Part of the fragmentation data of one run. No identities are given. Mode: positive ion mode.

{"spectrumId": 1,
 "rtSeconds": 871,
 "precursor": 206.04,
 "mz": [149.025, 124.084, 123.076, 73.029],
 "intensity": [66, 100, 40, 31]}

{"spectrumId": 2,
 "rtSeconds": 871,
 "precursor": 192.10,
 "mz": [135.115],
 "intensity": [100]}

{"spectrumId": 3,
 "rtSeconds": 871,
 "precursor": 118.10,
 "mz": [89.936, 76.935, 76.931, 72.941, 61.927, 59.936, 59.930, 59.073, 58.065],
 "intensity": [8, 14, 18, 12, 12, 3, 16, 33, 100]}

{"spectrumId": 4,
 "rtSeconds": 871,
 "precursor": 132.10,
 "mz": [103.956, 62.929],
 "intensity": [41, 100]}

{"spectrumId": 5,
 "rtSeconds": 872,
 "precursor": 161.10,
 "mz": [146.083, 133.064, 131.090, 131.058, 105.065, 89.039, 59.930],
 "intensity": [100, 76, 25, 51, 23, 10, 17]}

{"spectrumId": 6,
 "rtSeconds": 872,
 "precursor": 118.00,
 "mz": [76.933, 72.939, 72.936, 72.083, 61.927, 59.930, 59.072, 58.065],
 "intensity": [21, 3, 8, 4, 9, 15, 14, 100]}

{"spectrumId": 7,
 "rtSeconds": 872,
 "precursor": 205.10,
 "mz": [187.155, 149.139, 149.024, 145.097, 135.077, 131.083, 123.079, 121.029, 77.038],
 "intensity": [11, 3, 25, 6, 3, 9, 100, 11, 14]}

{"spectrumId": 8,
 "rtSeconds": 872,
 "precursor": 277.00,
 "mz": [269.022, 269.003, 256.024, 254.953, 242.008, 240.093, 239.986, 239.231, 235.182, 235.165, 224.001, 217.855, 209.939, 209.925, 208.920, 203.106, 189.169, 184.069, 183.034, 181.925, 175.110, 133.104, 129.063, 121.098, 102.087, 97.104, 97.066, 95.089, 95.079, 85.099, 67.055, 57.934, 57.071],
 "intensity": [15, 7, 87, 22, 28, 45, 71, 28, 7, 7, 27, 100, 20, 7, 20, 26, 6, 9, 18, 43, 6, 5, 10, 5, 9, 18, 4, 18, 4, 25, 7, 10, 38]}

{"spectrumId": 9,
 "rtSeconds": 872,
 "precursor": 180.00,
 "mz": [93.972, 73.027],
 "intensity": [76, 100]}

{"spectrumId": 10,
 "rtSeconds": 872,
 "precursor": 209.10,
 "mz": [167.147, 152.082, 149.901, 137.061, 132.901, 123.076, 109.064, 97.060, 91.048, 81.068, 79.052, 59.932],
 "intensity": [6, 100, 12, 38, 6, 25, 32, 9, 12, 29, 11, 5]}

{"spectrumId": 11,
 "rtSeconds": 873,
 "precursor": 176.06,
 "mz": [160.115],
 "intensity": [100]}

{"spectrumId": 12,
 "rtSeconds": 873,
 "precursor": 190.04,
 "mz": [190.159, 190.130],
 "intensity": [100, 50]}

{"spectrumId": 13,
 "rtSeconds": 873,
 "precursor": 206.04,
 "mz": [150.031, 124.083, 115.050, 73.028],
 "intensity": [100, 61, 88, 70]}

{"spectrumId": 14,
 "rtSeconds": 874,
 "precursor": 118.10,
 "mz": [76.931, 72.937, 72.080, 61.927, 59.929, 59.074, 58.065, 55.932],
 "intensity": [22, 6, 6, 16, 13, 25, 100, 8]}

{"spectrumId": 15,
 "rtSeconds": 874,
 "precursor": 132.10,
 "mz": [103.957, 62.927, 61.928],
 "intensity": [79, 100, 3]}

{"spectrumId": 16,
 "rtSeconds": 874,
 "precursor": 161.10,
 "mz": [146.092, 146.082, 145.069, 133.063, 118.034, 105.070, 100.956, 78.045],
 "intensity": [67, 67, 100, 96, 30, 57, 28, 73]}

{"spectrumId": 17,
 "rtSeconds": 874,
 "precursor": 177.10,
 "mz": [159.074, 149.029, 149.020, 135.926, 121.028, 116.062, 94.897, 91.055, 65.036],
 "intensity": [21, 60, 85, 90, 9, 9, 40, 78, 100]}

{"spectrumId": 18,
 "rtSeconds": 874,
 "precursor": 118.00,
 "mz": [89.940, 76.932, 72.938, 61.927, 59.930, 59.074, 58.064, 56.052],
 "intensity": [4, 22, 10, 4, 17, 19, 100, 3]}

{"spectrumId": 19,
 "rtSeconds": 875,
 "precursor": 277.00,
 "mz": [269.002, 256.018, 254.946, 240.099, 235.172, 217.210, 209.929, 208.927, 182.928, 172.116, 161.136, 133.103, 131.092, 103.093, 95.087, 81.070, 55.054],
 "intensity": [22, 100, 21, 21, 27, 7, 19, 13, 12, 6, 8, 15, 10, 4, 19, 6, 3]}

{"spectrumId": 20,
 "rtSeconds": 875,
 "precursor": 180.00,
 "mz": [136.088, 108.075, 81.074],
 "intensity": [37, 100, 29]}

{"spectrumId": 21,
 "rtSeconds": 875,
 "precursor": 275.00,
 "mz": [229.194, 217.130, 189.127, 171.104, 161.128, 91.055, 55.055],
 "intensity": [83, 54, 100, 71, 69, 17, 13]}

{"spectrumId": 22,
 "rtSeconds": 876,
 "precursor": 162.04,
 "mz": [146.102, 131.073, 116.069, 99.967, 73.028, 70.066, 58.943, 57.937],
 "intensity": [3, 10, 45, 11, 100, 5, 6, 11]}

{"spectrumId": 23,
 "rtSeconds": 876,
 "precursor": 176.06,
 "mz": [176.143],
 "intensity": [100]}

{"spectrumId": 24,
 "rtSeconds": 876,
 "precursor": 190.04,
 "mz": [105.069],
 "intensity": [100]}

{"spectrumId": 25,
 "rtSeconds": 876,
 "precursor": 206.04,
 "mz": [124.095, 124.083],
 "intensity": [29, 100]}

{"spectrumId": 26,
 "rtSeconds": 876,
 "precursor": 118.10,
 "mz": [76.934, 72.934, 59.929, 59.073, 58.064],
 "intensity": [11, 3, 10, 22, 100]}

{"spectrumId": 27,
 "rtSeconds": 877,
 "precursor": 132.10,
 "mz": [103.954, 90.907, 62.928, 61.927],
 "intensity": [46, 10, 100, 8]}

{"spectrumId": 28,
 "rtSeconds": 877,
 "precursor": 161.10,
 "mz": [133.057, 105.075, 55.054],
 "intensity": [94, 100, 12]}

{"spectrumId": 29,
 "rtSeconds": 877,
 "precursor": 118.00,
 "mz": [76.934, 61.926, 59.930, 59.073, 58.065],
 "intensity": [14, 5, 13, 30, 100]}

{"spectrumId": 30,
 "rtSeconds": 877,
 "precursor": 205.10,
 "mz": [149.022, 123.079, 121.031, 91.055],
 "intensity": [56, 100, 10, 3]}

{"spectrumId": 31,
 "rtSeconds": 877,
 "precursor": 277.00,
 "mz": [147.122, 124.997, 121.101],
 "intensity": [100, 92, 91]}

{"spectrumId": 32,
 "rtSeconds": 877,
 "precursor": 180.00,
 "mz": [108.076],
 "intensity": [100]}

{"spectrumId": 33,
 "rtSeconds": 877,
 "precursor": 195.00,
 "mz": [167.078, 167.070, 163.075, 159.120, 149.053, 135.049, 121.035, 121.026, 95.050, 93.037, 77.038, 67.052, 65.036, 51.022],
 "intensity": [20, 100, 36, 19, 39, 9, 67, 54, 87, 11, 56, 9, 34, 5]}

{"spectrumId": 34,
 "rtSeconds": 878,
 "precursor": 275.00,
 "mz": [187.149, 148.974],
 "intensity": [100, 89]}

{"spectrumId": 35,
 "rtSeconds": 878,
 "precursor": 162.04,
 "mz": [116.077, 116.068, 73.028, 57.937],
 "intensity": [15, 51, 100, 31]}

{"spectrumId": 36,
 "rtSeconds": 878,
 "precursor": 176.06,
 "mz": [160.118],
 "intensity": [100]}

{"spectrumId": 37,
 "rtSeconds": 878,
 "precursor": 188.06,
 "mz": [128.962],
 "intensity": [100]}

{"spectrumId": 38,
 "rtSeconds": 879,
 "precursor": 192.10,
 "mz": [91.055],
 "intensity": [100]}

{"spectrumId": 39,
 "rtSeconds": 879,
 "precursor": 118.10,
 "mz": [72.941, 61.927, 59.933, 59.073, 58.065, 57.934],
 "intensity": [5, 9, 12, 36, 100, 5]}

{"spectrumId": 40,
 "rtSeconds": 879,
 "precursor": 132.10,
 "mz": [103.954, 62.928],
 "intensity": [50, 100]}

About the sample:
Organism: Mus musculus
MS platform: ABI Sciex 5600 TripleTOF
Material: serum
Treatment: none (chow diet)
Genotype: Ahr heterozygous (Ahr+/-)
Run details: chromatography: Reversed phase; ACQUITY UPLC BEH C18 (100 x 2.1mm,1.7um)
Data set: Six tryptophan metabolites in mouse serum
